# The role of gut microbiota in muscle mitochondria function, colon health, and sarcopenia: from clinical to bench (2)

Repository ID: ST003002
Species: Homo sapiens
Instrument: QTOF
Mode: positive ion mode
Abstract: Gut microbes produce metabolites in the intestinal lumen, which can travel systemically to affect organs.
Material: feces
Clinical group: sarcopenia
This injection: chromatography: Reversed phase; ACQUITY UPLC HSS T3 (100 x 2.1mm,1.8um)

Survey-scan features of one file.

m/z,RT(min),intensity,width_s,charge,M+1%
710.959,0.71,4.4e2,2,-,-
236.916,0.71,3.9e2,2,-,-
638.910,0.71,3.7e2,2,-,-
223.024,0.72,8.4e2,3,-,-
556.908,0.72,6.2e2,2,-,-
474.906,0.72,2.9e2,2,-,-
458.931,0.72,8.4e2,5,-,-
460.928,0.72,3.3e2,2,-,-
280.949,0.73,1.0e3,4,-,-
227.116,0.73,6.5e2,3,-,-
84.081,0.74,3.2e2,2,-,-
114.893,0.75,1.4e3,2,-,-
82.998,0.75,8.6e2,2,-,-
103.123,0.76,9.6e2,2,-,-
60.082,0.76,1.2e3,4,-,-
198.052,0.77,3.7e2,4,-,-
376.929,0.78,1.5e3,3,-,-
480.926,0.79,1.0e3,2,-,-
578.901,0.79,9.9e2,2,-,-
398.923,0.79,8.2e2,2,-,-
234.917,0.79,8.1e2,2,-,-
496.900,0.79,8.0e2,2,-,-
332.894,0.79,5.9e2,2,-,-
318.919,0.79,4.5e2,2,-,-
140.995,0.79,3.0e2,3,-,-
464.951,0.80,6.3e2,2,-,-
414.895,0.80,6.2e2,2,-,-
125.001,0.81,1.4e3,3,-,-
109.027,0.81,1.1e3,2,-,-
107.126,0.81,5.1e2,2,-,-
120.966,0.81,4.7e2,3,-,-
294.037,0.82,1.2e3,2,-,-
124.024,0.82,9.7e2,1,-,-
260.053,0.82,7.9e2,2,-,-
116.107,0.82,6.9e2,3,-,-
244.079,0.82,6.6e2,2,-,-
153.101,0.82,4.8e2,2,-,-
363.069,0.82,4.7e2,3,-,-
124.040,0.83,1.4e3,2,-,-
176.165,0.83,1.4e3,2,-,-
116.070,0.83,1.0e3,2,-,-
114.092,0.83,9.8e2,3,-,-
70.066,0.83,8.5e2,4,-,-
176.092,0.83,6.7e2,9,-,-
149.107,0.83,6.1e2,2,-,-
84.045,0.83,6.0e2,2,-,-
123.092,0.83,5.8e2,3,-,-
94.065,0.83,5.7e2,2,-,-
117.055,0.83,5.1e2,2,-,-
213.123,0.83,4.3e2,2,-,-
139.050,0.84,1.3e3,2,-,-
101.060,0.84,1.3e3,2,-,-
296.226,0.84,1.2e3,2,-,-
138.055,0.84,1.0e3,2,-,-
100.076,0.84,9.6e2,3,-,-
256.082,0.84,9.1e2,2,-,-
261.194,0.84,7.8e2,2,-,-
176.129,0.84,7.4e2,2,-,-
137.107,0.84,4.6e2,2,-,-
246.109,0.84,3.7e2,2,-,-
229.155,0.85,1.4e3,2,-,-
335.229,0.85,1.3e3,2,-,-
203.140,0.85,8.3e2,2,-,-
246.181,0.85,5.2e2,2,-,-
227.139,0.85,4.7e2,2,-,-
162.113,0.85,4.5e2,2,-,-
99.092,0.85,3.4e2,2,-,-
204.134,0.86,8.9e2,2,-,-
182.117,0.86,3.3e2,2,-,-
214.981,0.87,4.8e2,8,-,-
385.028,0.88,1.4e3,3,1,33
245.233,0.88,9.6e2,3,-,-
240.987,0.89,1.0e3,4,-,-
83.493,0.89,9.1e2,6,-,-
322.990,0.89,8.5e2,3,-,-
262.980,0.89,8.2e2,4,-,-
122.003,0.89,7.1e2,7,-,-
278.954,0.89,6.6e2,4,-,-
225.010,0.89,5.8e2,3,-,-
117.022,0.89,5.7e2,5,-,-
403.000,0.89,5.5e2,2,-,-
307.013,0.89,5.3e2,2,-,-
404.992,0.89,4.5e2,2,-,-
317.040,0.89,4.0e2,5,-,-
75.982,0.89,3.8e2,2,-,-
334.978,0.90,1.4e3,3,-,-
116.977,0.90,1.2e3,4,-,-
412.992,0.90,1.1e3,3,-,-
333.017,0.90,1.0e3,9,-,-
81.991,0.90,9.6e2,7,-,-
122.500,0.90,9.5e2,6,-,-
256.964,0.90,9.2e2,3,-,-
74.479,0.90,8.1e2,7,-,-
416.979,0.90,8.0e2,3,-,-
247.004,0.90,6.8e2,4,-,-
274.967,0.90,6.7e2,5,-,-
338.966,0.90,6.3e2,2,-,-
89.108,0.90,5.3e2,5,-,-
73.975,0.90,5.2e2,6,-,-
200.176,0.90,4.3e2,3,-,-
245.012,0.90,3.4e2,4,-,-
130.513,0.90,3.3e2,6,-,-
180.980,0.91,1.2e3,5,-,-
74.983,0.91,1.2e3,6,-,-
126.103,0.91,6.1e2,4,-,-
158.166,0.91,6.0e2,4,-,-
309.225,0.91,1.1e3,2,-,-
325.200,0.91,5.8e2,2,-,-
51.477,0.92,7.3e2,9,-,-
160.097,0.93,6.0e2,6,-,-
102.970,0.93,4.2e2,6,-,-
102.999,0.93,3.3e2,10,-,-
242.000,0.94,1.2e3,6,-,-
62.991,0.94,4.2e2,8,-,-
94.065,0.94,3.5e2,3,-,-
351.976,0.95,8.4e2,7,-,-
236.176,0.95,8.2e2,3,-,-
137.503,0.95,4.8e2,11,-,-
109.076,0.95,3.7e2,4,-,-
98.993,0.96,9.9e2,13,-,-
138.000,0.96,7.3e2,8,-,-
335.991,0.96,3.9e2,4,-,-
91.482,0.96,3.7e2,5,-,-
367.952,0.96,3.4e2,4,-,-
308.973,0.96,2.9e2,4,-,-
116.107,0.96,1.1e3,3,-,-
124.039,0.96,1.1e3,4,-,-
246.181,0.96,1.0e3,6,-,-
137.045,0.96,8.4e2,6,-,-
301.260,0.96,6.6e2,2,-,-
227.138,0.96,5.3e2,4,-,-
176.165,0.96,4.5e2,2,-,-
216.207,0.97,1.4e3,3,-,-
194.962,0.97,7.7e2,12,-,-
206.165,0.97,4.6e2,2,-,-
182.081,0.97,3.7e2,3,-,-
99.991,0.97,3.3e2,5,-,-
50.973,0.97,3.0e2,6,-,-
105.982,0.98,1.5e3,7,-,-
171.113,0.98,1.1e3,3,-,-
179.964,0.98,7.1e2,6,-,-
65.994,0.98,6.4e2,15,-,-
62.019,0.98,5.8e2,5,-,-
104.070,0.98,5.8e2,2,-,-
142.123,0.98,4.8e2,2,-,-
230.959,0.98,4.4e2,7,-,-
98.470,0.98,4.4e2,6,-,-
148.060,0.98,3.5e2,4,-,-
72.938,0.98,3.4e2,4,-,-
287.978,0.98,3.2e2,3,-,-
135.092,0.99,1.1e3,3,-,-
130.087,0.99,9.9e2,7,-,-
136.086,0.99,9.4e2,2,-,-
153.102,0.99,8.3e2,4,-,-
150.951,0.99,7.2e2,6,-,-
270.976,0.99,6.0e2,9,-,-
84.045,0.99,5.4e2,7,-,-
201.160,0.99,5.1e2,2,-,-
55.055,0.99,4.3e2,2,-,-
148.972,0.99,4.3e2,3,-,-
223.022,0.99,3.8e2,5,-,-
138.053,0.99,3.6e2,3,-,-
239.139,0.99,3.1e2,2,-,-
255.964,0.99,3.0e2,6,-,-
292.953,0.99,2.8e2,3,-,-
329.989,1.00,1.5e3,5,-,-
209.964,1.00,1.2e3,5,-,-
61.012,1.00,1.2e3,11,-,-
83.060,1.00,6.8e2,7,-,-
174.148,1.00,6.7e2,2,-,-
249.979,1.00,5.4e2,6,-,-
81.045,1.00,4.7e2,3,-,-
78.014,1.00,3.6e2,4,-,-
229.154,1.00,3.2e2,3,-,-
123.092,1.01,1.3e3,6,-,-
146.093,1.01,1.2e3,2,-,-
98.497,1.01,6.1e2,9,-,-
85.029,1.01,5.2e2,2,-,-
186.087,1.01,3.2e2,3,-,-
117.055,1.01,9.6e2,2,-,-
183.113,1.01,7.3e2,5,-,-
176.129,1.01,7.0e2,3,-,-
213.123,1.01,6.3e2,4,-,-
144.138,1.01,6.3e2,5,-,-
263.208,1.01,5.3e2,2,-,-
260.196,1.02,3.5e2,9,-,-
173.165,1.02,3.3e2,2,-,-
72.045,1.03,1.2e3,3,-,-
243.102,1.03,1.0e3,2,-,-
183.089,1.03,8.5e2,2,-,-
321.115,1.03,6.4e2,2,-,-
318.087,1.03,3.9e2,2,-,-
137.107,1.05,1.4e3,7,-,-
176.165,1.05,1.4e3,3,-,-
187.144,1.07,1.1e3,3,-,-
74.097,1.07,8.0e2,3,-,-
205.118,1.07,4.3e2,4,-,-
83.060,1.08,4.9e2,4,-,-
150.102,1.09,6.5e2,5,-,-
100.076,1.10,1.4e3,4,-,-
